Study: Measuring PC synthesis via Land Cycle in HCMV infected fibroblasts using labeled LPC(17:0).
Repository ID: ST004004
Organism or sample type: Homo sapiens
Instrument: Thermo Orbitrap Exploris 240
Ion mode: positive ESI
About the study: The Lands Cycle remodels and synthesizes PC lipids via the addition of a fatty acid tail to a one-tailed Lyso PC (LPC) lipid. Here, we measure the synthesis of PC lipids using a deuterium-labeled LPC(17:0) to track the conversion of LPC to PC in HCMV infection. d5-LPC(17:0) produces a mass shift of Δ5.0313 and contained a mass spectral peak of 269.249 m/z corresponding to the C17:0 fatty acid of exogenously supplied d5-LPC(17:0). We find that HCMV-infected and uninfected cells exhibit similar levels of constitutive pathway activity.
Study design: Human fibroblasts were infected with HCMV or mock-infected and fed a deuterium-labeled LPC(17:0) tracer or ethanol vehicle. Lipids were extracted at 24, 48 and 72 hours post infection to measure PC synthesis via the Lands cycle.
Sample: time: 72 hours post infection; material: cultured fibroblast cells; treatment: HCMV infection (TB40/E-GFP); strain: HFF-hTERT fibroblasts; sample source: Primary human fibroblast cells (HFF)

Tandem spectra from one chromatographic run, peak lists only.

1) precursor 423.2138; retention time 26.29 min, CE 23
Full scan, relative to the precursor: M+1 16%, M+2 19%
423.2145	999
202.0890	111
366.7250	69
180.7944	63
153.0349	62

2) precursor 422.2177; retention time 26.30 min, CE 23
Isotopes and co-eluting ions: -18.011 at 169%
202.0890	999
202.0657	786
208.2244	573
178.2105	571
139.0111	518
239.7758	514
249.1478	512
53.9232	489
146.0527	477
167.0174	475

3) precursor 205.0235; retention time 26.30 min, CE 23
205.0232	999
88.9782	128
52.9645	94
178.1799	84
125.9926	80

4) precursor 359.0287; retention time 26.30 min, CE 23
104.0998	999
310.0576	995
217.8126	963
91.9670	885

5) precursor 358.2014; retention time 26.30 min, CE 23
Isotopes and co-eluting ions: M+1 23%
328.7885	999
77.9060	954
161.9906	901
349.4251	880
320.1151	846
62.0668	833

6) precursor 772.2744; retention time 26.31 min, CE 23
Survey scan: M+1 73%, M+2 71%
184.0738	999
202.0889	957
578.1163	626
217.2352	598
624.6457	561
409.9079	547
273.3197	538
332.3980	522
344.1334	514

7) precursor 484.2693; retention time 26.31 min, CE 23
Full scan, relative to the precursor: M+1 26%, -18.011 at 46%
484.2756	999
84.6929	276
105.2828	258
70.5422	250
172.0135	250
430.3995	246
134.6221	238
164.2545	238
132.6036	233
137.1856	211

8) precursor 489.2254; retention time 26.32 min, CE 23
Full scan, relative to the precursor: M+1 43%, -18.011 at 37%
489.2248	999
188.1464	68
99.0302	67
138.8539	57
169.1485	56

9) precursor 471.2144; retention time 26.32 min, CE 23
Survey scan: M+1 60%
471.2149	999
156.2987	182
115.9571	158
65.5888	152
67.4688	150
111.6955	145
262.4997	144
65.7509	143
151.4603	139
52.8498	135
73.2302	129
78.3142	123

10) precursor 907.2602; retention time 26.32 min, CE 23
429.0880	999
873.1627	912
268.8769	872

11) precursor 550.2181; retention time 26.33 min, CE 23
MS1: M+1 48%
164.1501	999
393.0484	942
208.2294	904
68.9871	879
492.7499	834
108.0751	833
125.1285	786

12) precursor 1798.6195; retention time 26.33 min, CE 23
202.0889	999
1305.5007	686
1331.7927	626
1774.6855	595
1570.9580	590
186.6358	578
322.3586	522
225.0868	521
225.1659	496
213.6870	494
153.0030	474

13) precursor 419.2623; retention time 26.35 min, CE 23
175.0900	999
103.1201	857
383.8806	811
159.1306	776

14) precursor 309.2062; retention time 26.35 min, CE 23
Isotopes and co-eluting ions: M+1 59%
127.2057	999
90.9764	772
112.9186	737
71.7894	725
118.2966	696
104.0438	685
266.6539	681

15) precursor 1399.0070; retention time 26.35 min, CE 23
1080.4753	999
1263.2858	907
379.9435	901
585.6677	876
1191.8081	870
390.0911	864
1179.2872	841
607.8770	823
202.9251	811
170.2195	772

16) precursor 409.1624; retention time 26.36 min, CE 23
409.1616	999
277.9026	170
277.0220	170
260.9359	163
392.3496	159
147.0068	149
78.9506	148
78.8765	136

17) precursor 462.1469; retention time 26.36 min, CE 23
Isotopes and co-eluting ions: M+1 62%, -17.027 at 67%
383.0105	999
427.3172	993
92.8762	942
336.2691	919
104.0119	888
95.9384	863
98.0307	861
52.9695	789

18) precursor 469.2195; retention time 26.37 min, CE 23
469.2209	999
398.4234	135
96.0779	134

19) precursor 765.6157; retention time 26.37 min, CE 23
184.0732	999
765.6146	221
566.0485	97
643.4218	81
347.7964	74
556.8185	66

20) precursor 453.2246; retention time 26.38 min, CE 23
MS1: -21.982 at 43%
453.2236	999
282.2419	183
392.1027	179
61.9900	166
259.7111	163
96.8794	161
57.9247	154
68.8866	153
225.2349	148
74.8776	140

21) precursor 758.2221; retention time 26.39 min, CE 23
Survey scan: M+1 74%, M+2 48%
299.0616	999
429.0889	573
503.1070	504
415.0368	470
355.0701	392
359.0289	362
281.0503	243
239.0953	179
225.0433	143
221.0845	111
149.0449	99
295.1036	94
167.0552	92
341.0198	91
758.2203	81
184.0732	66
369.1231	58
91.0577	54
309.8960	50
118.8505	50
468.1884	46
742.5336	43
133.8944	42
395.0829	42

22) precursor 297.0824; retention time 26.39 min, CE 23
204.0191	999
198.9363	869
52.9665	848
55.0273	832
172.2041	817
122.8314	810
84.0404	795

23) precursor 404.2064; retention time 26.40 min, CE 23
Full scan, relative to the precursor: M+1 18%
358.6862	999
65.8891	973
95.0978	900
318.8125	873

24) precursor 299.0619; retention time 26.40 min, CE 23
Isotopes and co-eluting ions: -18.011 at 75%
299.0623	999
134.1149	617
225.1278	560
69.0306	491
128.0838	486
154.1591	468
295.2012	454
118.8805	411

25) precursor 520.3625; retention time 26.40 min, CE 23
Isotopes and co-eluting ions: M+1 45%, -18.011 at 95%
320.2684	999
354.1799	998
91.9251	891
106.9655	885
96.9104	854
100.1222	836

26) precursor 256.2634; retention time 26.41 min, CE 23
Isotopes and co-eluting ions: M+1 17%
256.2633	999
256.1849	11
256.0464	6

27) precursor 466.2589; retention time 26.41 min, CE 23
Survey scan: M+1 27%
239.8042	999
427.4948	834
137.8902	750
147.1371	746
110.8736	728
341.1146	702
78.9611	693

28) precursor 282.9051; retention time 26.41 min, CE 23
59.0080	999
154.8293	949
68.9539	936
66.0414	926
153.1292	874

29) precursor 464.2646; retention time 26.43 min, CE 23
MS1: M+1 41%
133.0323	999
109.8715	885
251.8130	875
288.1938	872
129.9234	843

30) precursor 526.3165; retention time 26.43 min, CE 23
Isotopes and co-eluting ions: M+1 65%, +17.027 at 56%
213.9332	999
392.8178	970
389.9023	928
105.0651	907

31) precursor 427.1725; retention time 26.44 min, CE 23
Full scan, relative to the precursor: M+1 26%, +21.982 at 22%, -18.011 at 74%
427.1729	999
202.0889	132
344.0581	75
400.9629	68
321.1427	67
172.9780	65

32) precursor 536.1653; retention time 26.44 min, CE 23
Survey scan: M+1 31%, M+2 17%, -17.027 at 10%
299.0617	999
281.0517	420
503.1065	340
344.8237	265
72.9121	257
227.0431	233
335.3410	226
453.8107	194

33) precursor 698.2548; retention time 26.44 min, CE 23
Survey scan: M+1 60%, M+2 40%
295.1034	999
369.1234	684
239.0949	628
299.0624	512
225.0436	481
529.1716	418
221.0842	409
150.8737	367
361.2257	356
169.1503	352
257.7173	335

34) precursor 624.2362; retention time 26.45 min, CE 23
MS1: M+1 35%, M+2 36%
202.0656	999
239.0962	768
369.1225	587
266.2816	569
142.8649	527
236.0087	524
167.1120	518
381.1415	511

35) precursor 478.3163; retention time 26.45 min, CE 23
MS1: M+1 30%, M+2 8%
202.0655	999
412.8473	613
211.0795	557
56.9089	478
234.2705	473
143.1176	468
162.0477	451

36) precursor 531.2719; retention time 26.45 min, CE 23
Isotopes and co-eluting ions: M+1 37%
531.2717	999
202.0656	194
344.9399	98
217.9523	96

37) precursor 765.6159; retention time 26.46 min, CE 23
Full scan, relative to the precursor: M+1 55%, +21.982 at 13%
184.0736	999
80.9479	309
618.5726	293
749.5928	249
180.0783	225
125.0977	224

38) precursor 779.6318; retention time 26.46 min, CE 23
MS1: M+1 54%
184.0737	999
202.0890	402
505.4400	254
255.0954	250
98.9482	235

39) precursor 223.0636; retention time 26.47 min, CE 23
223.0634	999
207.0332	118
185.8163	103
71.0399	99
85.1027	80

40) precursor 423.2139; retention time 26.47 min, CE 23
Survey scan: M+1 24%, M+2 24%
423.2140	999
89.0600	39
92.8635	30
315.0135	30
184.9555	30
89.9105	28
55.0507	25
